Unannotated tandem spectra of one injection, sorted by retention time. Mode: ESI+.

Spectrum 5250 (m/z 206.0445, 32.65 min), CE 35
160.0651[21]
187.9352[1000]

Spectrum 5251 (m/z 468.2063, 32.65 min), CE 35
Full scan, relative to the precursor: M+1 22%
148.9547[56]
167.1247[46]
305.2690[724]
306.2298[1000]
307.0547[178]
347.0315[68]
378.2063[123]
379.1222[66]
402.9737[65]
414.3168[69]
414.9170[48]
432.8626[123]
450.1443[109]
458.8749[91]

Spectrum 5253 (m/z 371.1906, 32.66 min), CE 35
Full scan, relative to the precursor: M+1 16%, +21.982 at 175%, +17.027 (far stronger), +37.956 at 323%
191.0307[156]
203.0486[393]
209.1212[362]
250.9514[205]
282.2381[118]
287.7350[173]
299.2574[106]
300.3058[141]
313.1910[500]
323.0851[120]
325.1771[151]
353.2735[1000]
354.1289[263]
355.2507[122]

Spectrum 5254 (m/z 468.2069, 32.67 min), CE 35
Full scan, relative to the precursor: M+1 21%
136.9523[86]
167.0976[107]
287.9900[56]
305.2559[717]
306.2284[1000]
307.1623[142]
347.1912[60]
348.2397[78]
397.0193[87]
402.1537[59]
406.9536[58]
450.2273[241]
451.1398[75]
458.8082[94]

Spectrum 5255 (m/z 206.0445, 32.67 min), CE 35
160.0673[21]
187.9620[1000]
206.0444[156]

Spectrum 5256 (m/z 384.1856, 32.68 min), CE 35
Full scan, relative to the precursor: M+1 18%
127.0080[68]
133.0710[68]
202.1383[59]
213.0923[321]
231.0445[895]
286.2701[57]
309.3459[84]
332.9220[922]
350.4000[333]
351.0897[1000]
353.3249[96]
368.3098[426]
369.1182[64]
376.7515[133]

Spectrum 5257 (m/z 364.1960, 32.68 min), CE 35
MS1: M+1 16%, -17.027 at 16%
171.0724[47]
184.9862[105]
195.1476[31]
267.0807[163]
302.0098[80]
303.2927[50]
304.9795[62]
309.2857[68]
323.3381[33]
329.2394[110]
337.2894[332]
338.3519[41]
347.1645[1000]
348.2342[71]

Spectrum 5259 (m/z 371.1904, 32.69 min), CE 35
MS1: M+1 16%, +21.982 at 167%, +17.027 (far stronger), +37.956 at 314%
117.1110[88]
172.1437[132]
190.9835[101]
203.0042[584]
208.8637[296]
211.0589[71]
242.0709[91]
246.9806[134]
259.1262[117]
279.1469[93]
325.1531[167]
343.2047[79]
353.1115[1000]
354.0931[151]

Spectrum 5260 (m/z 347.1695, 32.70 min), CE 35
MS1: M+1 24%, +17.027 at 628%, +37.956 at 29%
109.0755[98]
139.0710[339]
157.0049[187]
166.9596[239]
184.9587[561]
191.0305[78]
203.0954[83]
251.1591[93]
287.0062[383]
301.2156[167]
311.0168[483]
314.9609[109]
328.9861[1000]
337.6624[85]

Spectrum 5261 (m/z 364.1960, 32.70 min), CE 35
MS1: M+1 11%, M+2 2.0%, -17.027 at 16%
108.9405[80]
182.7803[198]
189.1669[64]
200.8315[76]
203.0322[403]
245.3036[83]
283.7683[109]
289.0710[84]
305.2941[59]
321.8585[80]
329.1310[364]
337.2227[241]
347.2722[1000]
347.9605[71]

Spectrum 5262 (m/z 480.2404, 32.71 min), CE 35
248.1299[95]
333.1838[45]
377.2380[532]
395.0888[1000]

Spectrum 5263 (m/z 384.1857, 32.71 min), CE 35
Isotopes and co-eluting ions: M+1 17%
121.0044[226]
213.0059[382]
229.1129[69]
230.9718[814]
263.2010[63]
272.0413[78]
273.2282[70]
283.1009[81]
293.0799[55]
333.2131[606]
337.8600[66]
350.8765[1000]
368.2421[644]
369.1372[206]

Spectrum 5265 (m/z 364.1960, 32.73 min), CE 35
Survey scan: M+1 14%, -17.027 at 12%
189.0795[38]
203.0818[61]
220.9148[88]
243.2266[53]
245.8073[60]
266.8280[32]
278.0956[77]
280.1815[45]
289.0047[47]
319.0312[80]
329.2561[81]
337.0073[89]
347.2482[1000]
350.1578[45]

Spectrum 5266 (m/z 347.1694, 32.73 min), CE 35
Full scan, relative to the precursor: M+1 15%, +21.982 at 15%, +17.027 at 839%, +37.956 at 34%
109.0418[109]
126.8842[116]
139.0341[217]
157.0988[89]
166.9327[284]
185.0738[438]
190.9765[110]
287.1693[517]
293.1628[101]
301.0969[140]
303.1967[105]
311.1013[596]
315.2263[79]
329.2085[1000]

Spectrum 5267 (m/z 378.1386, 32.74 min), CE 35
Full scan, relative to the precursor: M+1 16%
231.2307[365]
248.1761[121]
249.1401[180]
272.9295[113]
323.1263[140]
332.3461[142]
334.2512[1000]
342.3268[149]
348.1849[136]
350.2204[202]
358.3163[258]
359.1255[155]
360.3211[549]
369.8320[260]

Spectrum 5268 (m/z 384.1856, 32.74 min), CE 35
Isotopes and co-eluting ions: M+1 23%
120.9282[236]
159.9435[106]
230.9123[1000]
238.1191[108]
240.1843[144]
299.2234[78]
314.8620[185]
315.9906[124]
333.2589[112]
340.0747[323]
342.0722[234]
350.8482[646]
368.1177[855]
371.3280[82]

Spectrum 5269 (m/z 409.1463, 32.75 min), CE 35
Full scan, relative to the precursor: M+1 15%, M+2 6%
247.1566[485]
248.0315[537]
259.3193[249]
278.9762[148]
281.1724[1000]
290.1339[226]
323.0661[149]
350.1410[226]
363.8990[189]
365.9020[451]
373.6653[438]
382.6608[408]
387.1437[291]
392.1419[946]

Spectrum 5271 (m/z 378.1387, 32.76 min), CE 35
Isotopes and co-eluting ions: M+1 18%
199.2306[32]
230.1362[138]
231.1248[157]
245.2012[53]
247.8177[64]
257.1826[36]
276.1686[49]
287.8860[170]
321.0895[30]
331.3701[122]
332.2363[213]
334.2046[1000]
360.2116[299]
375.4561[36]

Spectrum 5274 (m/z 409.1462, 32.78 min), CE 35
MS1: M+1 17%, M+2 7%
176.1897[281]
178.0793[349]
204.2478[201]
216.1570[201]
244.8142[562]
247.0266[400]
248.1770[1000]
281.1958[346]
322.3154[221]
350.1615[201]
366.0455[150]
381.4507[160]
392.2892[713]
393.1219[187]

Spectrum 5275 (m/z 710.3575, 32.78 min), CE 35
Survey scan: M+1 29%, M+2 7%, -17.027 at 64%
260.0323[235]
330.2537[181]
470.1247[259]
536.6603[433]
624.2460[314]
637.3376[379]
639.7291[211]
643.7959[187]
662.1495[208]
666.2123[188]
691.9247[1000]
692.5437[273]
697.5754[357]
698.6012[574]

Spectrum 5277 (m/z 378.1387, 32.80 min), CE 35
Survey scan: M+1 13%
132.0453[98]
141.0535[87]
204.9435[192]
231.1123[467]
234.1799[91]
249.2060[125]
276.0686[185]
332.1874[196]
333.3004[152]
334.2841[1000]
341.0104[73]
351.1679[110]
361.0823[153]
369.9345[185]

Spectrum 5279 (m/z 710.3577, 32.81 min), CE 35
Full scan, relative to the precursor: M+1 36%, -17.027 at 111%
206.1983[156]
368.1750[145]
429.0482[173]
482.3196[208]
505.0796[241]
506.2156[161]
542.7846[227]
578.6307[255]
581.6279[143]
609.8663[162]
630.9716[267]
674.2416[174]
692.1854[1000]
695.8088[203]

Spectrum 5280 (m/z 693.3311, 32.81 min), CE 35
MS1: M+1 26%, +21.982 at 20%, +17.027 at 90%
308.0641[636]
350.2986[348]
377.4234[342]
424.9428[298]
430.1792[460]
528.1710[348]
557.9536[365]
560.4113[485]
564.0550[1000]
583.2757[935]
631.0630[315]
639.0034[314]
662.9536[508]
675.2474[552]

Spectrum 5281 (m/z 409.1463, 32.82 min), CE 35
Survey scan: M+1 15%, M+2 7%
148.0636[156]
247.1617[363]
248.1335[435]
281.2771[156]
288.9733[179]
298.0413[205]
302.1374[141]
305.2483[174]
362.0391[225]
364.4377[141]
365.2874[142]
366.1128[433]
392.1951[1000]
395.1814[285]

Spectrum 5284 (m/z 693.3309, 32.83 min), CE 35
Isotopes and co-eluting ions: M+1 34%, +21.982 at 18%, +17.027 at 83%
347.1550[279]
349.1246[302]
427.2275[313]
436.2834[436]
489.2756[326]
513.1323[527]
514.3168[280]
519.7324[610]
527.2772[386]
564.0826[394]
609.4607[502]
634.8721[242]
653.3915[551]
675.1581[1000]

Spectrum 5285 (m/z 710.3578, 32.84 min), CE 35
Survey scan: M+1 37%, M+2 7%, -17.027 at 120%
336.0275[476]
443.1052[388]
449.0217[257]
472.3843[921]
494.3387[347]
505.1541[364]
536.4329[295]
538.6588[341]
549.5462[437]
620.9236[470]
644.2440[1000]
674.0580[294]
680.1776[556]
692.1348[764]

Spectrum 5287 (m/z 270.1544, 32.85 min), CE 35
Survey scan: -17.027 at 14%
119.1047[144]
120.9142[105]
152.9901[1000]
203.1274[226]
212.1504[123]
222.2136[98]
224.9973[302]
229.0980[266]
234.0117[62]
235.8501[71]
242.1855[84]
252.3106[715]
253.2164[91]
261.2152[99]

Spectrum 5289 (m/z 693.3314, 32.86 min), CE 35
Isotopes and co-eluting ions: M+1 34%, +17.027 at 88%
264.0179[665]
319.3201[417]
351.0457[424]
376.0435[481]
513.2361[387]
529.2496[695]
531.0012[868]
535.2216[922]
563.4744[469]
594.7886[383]
626.9472[535]
629.4080[469]
674.9990[1000]
675.8370[544]

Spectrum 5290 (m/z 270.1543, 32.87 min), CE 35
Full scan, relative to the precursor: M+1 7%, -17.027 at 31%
119.0043[107]
152.9239[1000]
172.0373[89]
203.0332[99]
206.1464[135]
223.8846[368]
225.1274[125]
226.1561[183]
227.1188[133]
229.0639[401]
242.0149[86]
243.0486[122]
252.1070[232]
253.1538[481]

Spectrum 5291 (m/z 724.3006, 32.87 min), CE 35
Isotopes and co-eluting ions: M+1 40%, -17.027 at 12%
376.2549[306]
380.1465[215]
398.9598[489]
400.1115[712]
467.0415[263]
500.1045[226]
544.0540[211]
562.1782[416]
592.1273[162]
595.1229[166]
612.2584[201]
661.2269[211]
674.2274[179]
706.3376[1000]

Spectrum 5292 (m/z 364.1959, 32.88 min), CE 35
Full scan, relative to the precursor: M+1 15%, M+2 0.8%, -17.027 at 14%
122.9167[557]
169.1421[264]
222.0010[207]
234.0648[194]
238.9889[246]
273.9918[457]
285.2351[459]
290.1047[276]
307.1512[205]
307.9407[203]
312.6744[231]
330.9404[605]
338.3845[541]
348.1556[1000]

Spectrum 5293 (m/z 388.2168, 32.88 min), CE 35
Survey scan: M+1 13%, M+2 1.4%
209.0948[939]
210.0861[512]
211.0771[1000]
227.9907[20]

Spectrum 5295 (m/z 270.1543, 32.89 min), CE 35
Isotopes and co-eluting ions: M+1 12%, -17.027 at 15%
121.0216[31]
152.8993[225]
210.9509[28]
224.2348[29]
225.2423[49]
226.2364[25]
229.0147[30]
243.1525[21]
252.2276[107]
253.0325[1000]

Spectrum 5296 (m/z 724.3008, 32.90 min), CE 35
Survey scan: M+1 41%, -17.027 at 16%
313.9932[151]
355.1503[113]
376.3123[206]
378.0015[425]
383.0529[165]
399.9464[442]
439.0070[282]
522.1962[224]
557.2770[152]
574.0707[271]
592.4025[174]
661.3171[221]
688.6452[135]
706.1622[1000]

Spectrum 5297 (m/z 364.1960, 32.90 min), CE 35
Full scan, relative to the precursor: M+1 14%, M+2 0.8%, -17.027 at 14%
124.8804[79]
166.9474[164]
184.1037[330]
203.2520[131]
222.1198[93]
234.2030[87]
242.1065[73]
248.0699[58]
263.9212[137]
275.8877[152]
324.1735[115]
325.1660[189]
348.3161[1000]
356.8306[146]

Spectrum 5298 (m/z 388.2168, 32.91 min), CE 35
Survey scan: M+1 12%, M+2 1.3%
209.0759[758]
210.0619[516]
211.1536[1000]
372.2779[90]
373.1935[24]

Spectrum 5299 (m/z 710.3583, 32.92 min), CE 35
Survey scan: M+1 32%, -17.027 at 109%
301.1440[425]
417.3076[616]
427.3276[110]
465.3400[142]
479.4824[109]
495.0705[276]
514.5078[204]
544.3739[190]
547.6534[168]
549.1206[1000]
550.0604[121]
663.2968[118]
675.3897[213]
693.2615[130]

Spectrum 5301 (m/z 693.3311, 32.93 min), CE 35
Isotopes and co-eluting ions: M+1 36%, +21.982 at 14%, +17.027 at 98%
346.2328[724]
355.1974[363]
402.7827[437]
439.2639[334]
469.5593[360]
489.1225[428]
510.1241[1000]
514.4022[783]
516.1158[415]
619.3880[566]
634.8280[601]
658.3082[361]
676.3991[911]
685.3187[378]

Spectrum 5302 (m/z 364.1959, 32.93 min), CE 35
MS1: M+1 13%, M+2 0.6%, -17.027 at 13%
225.1641[453]
263.8659[326]
269.2278[265]
284.2338[315]
285.2693[526]
289.3336[958]
292.1835[332]
300.8088[378]
306.1883[231]
330.3211[314]
336.1409[331]
348.1699[1000]
349.4264[364]
351.3384[367]

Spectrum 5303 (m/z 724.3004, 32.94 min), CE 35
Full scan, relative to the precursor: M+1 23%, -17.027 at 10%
289.7633[323]
334.2203[179]
377.4219[387]
378.2531[468]
400.1591[317]
462.1538[219]
508.2374[216]
525.8936[359]
530.6890[316]
560.1460[297]
562.4211[235]
688.6871[155]
705.7690[438]
706.4666[1000]

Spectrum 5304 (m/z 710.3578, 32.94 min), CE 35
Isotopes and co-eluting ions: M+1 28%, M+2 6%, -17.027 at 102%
300.9849[146]
347.2029[180]
407.2109[180]
417.0939[514]
442.7908[94]
463.2718[151]
508.9686[165]
537.8936[310]
549.1329[1000]
578.9911[658]
601.0920[129]
665.5379[579]
675.0953[109]
693.3615[871]

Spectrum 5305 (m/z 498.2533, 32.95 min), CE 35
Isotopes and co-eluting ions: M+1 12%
208.9837[288]
250.2707[143]
270.1676[125]
295.1288[492]
320.1734[171]
331.1338[174]
336.1206[577]
337.1849[150]
344.1344[120]
368.1442[402]
455.3178[142]
462.6597[132]
480.2354[1000]
481.1497[501]

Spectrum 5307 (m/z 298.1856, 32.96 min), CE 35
135.9226[1000]
144.9876[21]
163.0223[50]
235.1127[25]
253.0815[970]

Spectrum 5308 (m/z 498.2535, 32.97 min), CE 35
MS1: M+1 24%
170.9122[231]
208.9767[467]
277.2725[266]
295.1416[307]
301.0652[234]
328.2210[300]
335.0322[452]
336.2718[506]
368.1026[433]
381.1409[268]
395.4831[290]
420.4554[279]
462.2088[226]
480.2462[1000]

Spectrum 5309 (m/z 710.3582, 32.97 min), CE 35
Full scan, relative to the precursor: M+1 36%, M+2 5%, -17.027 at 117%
301.2084[547]
365.1683[742]
399.2036[299]
417.1667[722]
423.4141[403]
441.5043[210]
476.9545[219]
481.6631[279]
493.2108[209]
519.0681[320]
549.0392[639]
578.7438[1000]
692.9894[376]
703.4749[221]

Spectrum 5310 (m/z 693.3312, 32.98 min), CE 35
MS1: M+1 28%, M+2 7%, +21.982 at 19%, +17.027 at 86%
319.3535[156]
396.4741[176]
466.2134[137]
469.0356[107]
479.3252[120]
506.6122[171]
537.0173[181]
546.6393[282]
547.4633[125]
562.0535[243]
565.2158[200]
619.3552[441]
659.4886[151]
676.4848[1000]

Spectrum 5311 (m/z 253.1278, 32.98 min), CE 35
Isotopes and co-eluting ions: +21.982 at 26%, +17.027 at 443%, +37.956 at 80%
102.9091[159]
121.0511[25]
132.9687[98]
147.0216[122]
151.0817[26]
190.9308[20]
207.1467[435]
235.1320[1000]

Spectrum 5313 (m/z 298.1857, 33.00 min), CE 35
135.9890[934]
163.0233[57]
235.0986[24]
253.0203[1000]

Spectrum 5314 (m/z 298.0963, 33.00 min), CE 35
135.9697[1000]
144.9919[22]
163.0078[63]
253.0297[962]

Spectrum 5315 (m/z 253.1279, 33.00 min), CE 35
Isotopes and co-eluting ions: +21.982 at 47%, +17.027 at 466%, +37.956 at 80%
102.9674[127]
133.0345[80]
146.9924[117]
207.0845[364]
235.0309[1000]

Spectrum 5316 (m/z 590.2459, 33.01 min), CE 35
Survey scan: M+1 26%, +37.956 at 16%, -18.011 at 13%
283.2151[84]
428.2165[1000]

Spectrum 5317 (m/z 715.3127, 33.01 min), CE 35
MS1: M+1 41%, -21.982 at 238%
288.8621[25]
355.3719[26]
369.2503[1000]
371.2751[163]
372.1509[77]
373.1866[79]
508.3041[27]
529.9709[28]
583.1141[28]
609.2793[72]
622.5692[28]
641.4610[37]
683.5598[26]
696.9662[132]

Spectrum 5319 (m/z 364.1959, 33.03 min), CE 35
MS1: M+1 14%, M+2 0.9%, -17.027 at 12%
139.1184[356]
167.2177[333]
185.1482[358]
242.9471[288]
302.3376[665]
303.1529[254]
305.2524[235]
311.2219[301]
316.2349[301]
318.2016[507]
346.1256[1000]
346.9634[238]
355.2195[381]
355.9841[383]

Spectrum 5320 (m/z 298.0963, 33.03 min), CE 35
135.9715[1000]
145.0101[20]
162.9400[60]
253.0788[815]

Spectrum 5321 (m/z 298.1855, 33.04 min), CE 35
135.9296[1000]
163.0005[60]
253.0573[864]

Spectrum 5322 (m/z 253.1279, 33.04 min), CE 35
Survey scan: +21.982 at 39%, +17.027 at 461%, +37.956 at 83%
102.9784[165]
132.9742[103]
146.9674[111]
151.0725[23]
190.9324[20]
207.0871[418]
235.0571[1000]

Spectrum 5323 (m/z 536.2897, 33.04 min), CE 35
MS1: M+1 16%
357.1716[1000]
518.8938[61]

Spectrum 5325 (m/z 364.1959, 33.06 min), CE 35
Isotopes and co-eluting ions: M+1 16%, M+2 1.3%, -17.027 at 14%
167.0378[618]
185.0801[718]
194.1143[182]
202.1514[750]
274.1751[353]
283.2641[107]
287.3064[161]
295.2030[138]
309.9757[220]
318.2405[349]
318.9071[145]
346.2703[1000]
347.3624[138]
354.8584[288]

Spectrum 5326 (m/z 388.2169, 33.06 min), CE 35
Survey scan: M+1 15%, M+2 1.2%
209.0502[1000]
370.7155[30]

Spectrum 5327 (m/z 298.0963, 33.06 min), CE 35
136.0057[1000]
144.9885[22]
162.9380[57]
253.0326[757]

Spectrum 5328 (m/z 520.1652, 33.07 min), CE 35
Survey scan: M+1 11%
146.9713[220]
162.9680[250]
164.9012[261]
308.9607[612]
320.3864[430]
320.9885[1000]
323.0475[598]
326.7162[109]
338.2631[226]
339.0335[790]
356.1006[178]
484.0110[132]
484.8381[515]
502.5963[339]

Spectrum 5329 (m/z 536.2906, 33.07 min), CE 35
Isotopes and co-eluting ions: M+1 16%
357.1708[1000]
518.4257[37]
519.1390[49]

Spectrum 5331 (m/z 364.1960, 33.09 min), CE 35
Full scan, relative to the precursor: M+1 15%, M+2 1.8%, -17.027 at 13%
130.0312[299]
139.0355[281]
167.1270[1000]
185.1537[299]
216.1336[211]
274.1982[303]
288.2690[397]
293.1130[405]
311.1183[214]
322.2496[296]
328.1757[409]
333.1272[552]
346.2251[644]
347.2478[466]

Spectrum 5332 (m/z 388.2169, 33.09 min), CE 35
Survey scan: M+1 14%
209.0276[1000]

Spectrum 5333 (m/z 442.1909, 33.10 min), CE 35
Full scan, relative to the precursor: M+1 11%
213.0122[22]
249.0503[26]
320.7029[631]
337.1728[27]
338.1143[67]
338.8304[1000]
374.1590[20]
406.9697[48]
424.2401[23]

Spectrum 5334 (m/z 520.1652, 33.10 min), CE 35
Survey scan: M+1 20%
147.0439[160]
162.8214[200]
164.9548[168]
308.8851[564]
320.1710[160]
320.9305[1000]
323.1016[361]
326.7562[118]
338.2551[145]
338.8862[628]
356.1401[146]
484.3721[322]
485.0092[208]
502.2889[171]

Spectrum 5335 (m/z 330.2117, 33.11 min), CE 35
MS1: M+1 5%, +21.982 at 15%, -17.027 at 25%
295.0413[47]
312.2606[123]
313.2022[1000]

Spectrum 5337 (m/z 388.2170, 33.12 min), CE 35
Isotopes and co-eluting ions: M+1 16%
209.0600[1000]
370.9570[28]

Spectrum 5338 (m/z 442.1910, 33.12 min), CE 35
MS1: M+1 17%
162.8972[74]
320.2881[88]
320.9190[473]
337.6613[55]
338.9358[1000]
356.1831[22]

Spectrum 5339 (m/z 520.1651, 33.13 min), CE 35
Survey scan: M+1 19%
146.9975[158]
162.9457[170]
165.0375[192]
302.9058[61]
309.1008[579]
320.7784[1000]
322.9770[314]
326.7197[56]
338.2064[98]
338.8635[581]
344.2977[62]
356.0380[74]
484.6689[477]
502.5286[259]

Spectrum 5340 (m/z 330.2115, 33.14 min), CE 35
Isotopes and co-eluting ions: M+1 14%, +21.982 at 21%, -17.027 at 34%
295.0513[50]
312.3270[192]
313.1854[1000]

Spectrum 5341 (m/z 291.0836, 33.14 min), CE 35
121.1360[80]
144.0076[62]
158.9137[55]
168.9903[105]
187.9597[48]
203.1963[159]
231.1503[69]
233.0979[58]
244.1580[51]
245.0238[158]
247.0202[271]
249.1502[57]
272.1079[401]
273.1699[1000]

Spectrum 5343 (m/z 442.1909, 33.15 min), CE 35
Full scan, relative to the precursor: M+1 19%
162.8833[40]
320.1913[23]
320.9443[450]
338.7718[1000]
374.1014[27]

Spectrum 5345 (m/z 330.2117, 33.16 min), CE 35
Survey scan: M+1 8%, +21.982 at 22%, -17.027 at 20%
295.0938[87]
312.2379[205]
313.1796[1000]

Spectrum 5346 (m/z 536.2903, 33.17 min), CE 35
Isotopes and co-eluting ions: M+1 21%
270.1774[21]
357.2682[1000]
518.8663[83]

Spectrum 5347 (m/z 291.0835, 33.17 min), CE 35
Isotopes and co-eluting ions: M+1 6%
112.9528[67]
121.0103[251]
131.9300[60]
161.8238[213]
203.0085[134]
226.9684[65]
231.2762[114]
233.2126[157]
245.1797[203]
247.2420[208]
260.1456[82]
272.0804[601]
273.2273[1000]
281.7075[54]

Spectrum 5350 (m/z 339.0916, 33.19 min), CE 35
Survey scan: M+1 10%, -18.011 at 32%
135.9102[47]
147.0530[23]
159.0717[45]
162.9624[23]
177.0221[103]
182.0325[46]
253.1190[46]
278.9914[23]
293.1865[34]
303.0089[75]
321.0999[1000]
321.9374[20]
330.2706[22]

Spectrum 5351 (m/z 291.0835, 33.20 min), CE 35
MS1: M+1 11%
162.1789[126]
200.9909[109]
203.1704[256]
209.2389[112]
219.2452[128]
231.2354[110]
232.9510[183]
245.1489[291]
246.1834[118]
254.0411[187]
263.1656[297]
272.0393[279]
273.1898[1000]
282.2188[226]

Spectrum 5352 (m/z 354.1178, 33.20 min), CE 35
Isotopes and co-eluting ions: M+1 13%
146.0063[26]
173.9523[343]
191.9998[1000]
336.1389[209]

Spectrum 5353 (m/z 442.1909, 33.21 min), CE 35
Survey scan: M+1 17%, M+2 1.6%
281.1369[38]
310.1137[44]
312.1292[46]
319.2601[29]
320.8230[170]
321.9595[324]
338.9008[434]
339.9254[1000]
374.0020[46]
375.2205[29]
411.1257[52]
425.1081[125]
429.1240[41]
433.8314[66]

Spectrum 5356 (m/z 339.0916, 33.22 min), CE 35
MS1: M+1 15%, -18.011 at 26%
136.0408[52]
141.0612[32]
145.0443[26]
157.9795[25]
159.1194[28]
162.8860[43]
169.9203[22]
177.1886[81]
182.0527[35]
302.9879[37]
311.0187[22]
321.1124[1000]

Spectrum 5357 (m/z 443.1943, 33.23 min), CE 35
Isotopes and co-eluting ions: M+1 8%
162.9330[32]
263.0439[29]
281.2072[30]
304.0764[31]
320.3095[32]
320.9868[336]
321.9405[272]
337.1161[58]
338.7796[647]
339.7832[1000]
374.9007[66]
411.3723[33]
425.3461[47]
434.9237[44]

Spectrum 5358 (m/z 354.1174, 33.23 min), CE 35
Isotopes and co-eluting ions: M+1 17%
146.0474[29]
173.9714[349]
191.9842[1000]
336.0663[219]

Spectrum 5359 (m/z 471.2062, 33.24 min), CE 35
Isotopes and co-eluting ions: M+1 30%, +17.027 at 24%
176.9822[227]
223.0317[110]
245.0558[214]
249.3076[103]
308.3701[85]
309.2794[142]
320.6910[271]
338.8108[1000]
395.3239[72]
408.0529[106]
423.0664[84]
427.2163[171]
435.1701[256]
453.1198[621]

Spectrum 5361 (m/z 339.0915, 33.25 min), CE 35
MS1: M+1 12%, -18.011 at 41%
136.0274[57]
141.0740[32]
147.0488[43]
159.0614[62]
162.9592[64]
164.1270[41]
176.9414[120]
182.0182[46]
253.0893[48]
293.1597[42]
303.0909[104]
311.1300[27]
321.1999[1000]
322.1638[32]

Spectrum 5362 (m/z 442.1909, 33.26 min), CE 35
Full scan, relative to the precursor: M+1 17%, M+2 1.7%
162.8636[98]
281.0637[54]
304.2701[25]
307.8667[26]
320.6591[237]
321.7491[877]
333.7478[38]
338.3539[129]
338.9774[772]
339.9788[1000]
344.2857[29]
362.3333[24]
392.8275[36]
425.1813[147]

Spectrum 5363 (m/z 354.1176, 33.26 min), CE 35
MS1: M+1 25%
146.0308[30]
173.9828[313]
191.9914[1000]
336.1649[209]

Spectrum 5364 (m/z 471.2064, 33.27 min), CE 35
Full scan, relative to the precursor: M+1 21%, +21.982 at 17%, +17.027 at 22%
222.1801[535]
245.1366[490]
291.1629[449]
309.2509[1000]
320.6842[897]
339.2495[789]
351.2772[570]
417.3564[599]
427.2441[818]
432.7861[350]
439.0913[338]
444.1621[665]
453.4107[565]
462.0891[713]

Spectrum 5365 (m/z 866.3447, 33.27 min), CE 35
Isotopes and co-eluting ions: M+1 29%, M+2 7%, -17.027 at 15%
325.9996[236]
327.2902[247]
328.4008[234]
335.0760[215]
377.1882[684]
403.1058[310]
434.0976[288]
461.9269[305]
524.2039[1000]
672.3997[214]
719.0484[672]
830.4305[156]
848.1468[931]

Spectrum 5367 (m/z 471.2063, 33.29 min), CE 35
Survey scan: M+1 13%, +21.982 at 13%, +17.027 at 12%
176.9915[372]
245.1923[441]
308.9762[512]
320.7279[568]
339.0201[579]
370.2300[280]
418.9554[332]
427.3805[1000]
433.1768[262]
452.7445[553]
453.3814[427]
454.2834[326]
462.0125[554]
462.7184[410]

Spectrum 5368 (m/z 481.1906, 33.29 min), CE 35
281.1133[75]
286.9460[97]
314.3433[75]
319.2167[175]
351.0671[245]
352.1403[161]
362.3518[80]
378.3991[83]
396.0497[445]
400.0256[84]
415.9551[105]
417.0735[211]
427.2703[106]
463.3792[1000]

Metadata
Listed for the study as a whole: Petroselinum crispum, blank sample
Acquired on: LTQ-FT (Thermo Fisher Scientific)
This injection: organism: Petroselinum crispum; cultivar: Paramount; tissue: shoot; treatment: greenhouse grown
Title: LC-MS analysis of parsley
Repository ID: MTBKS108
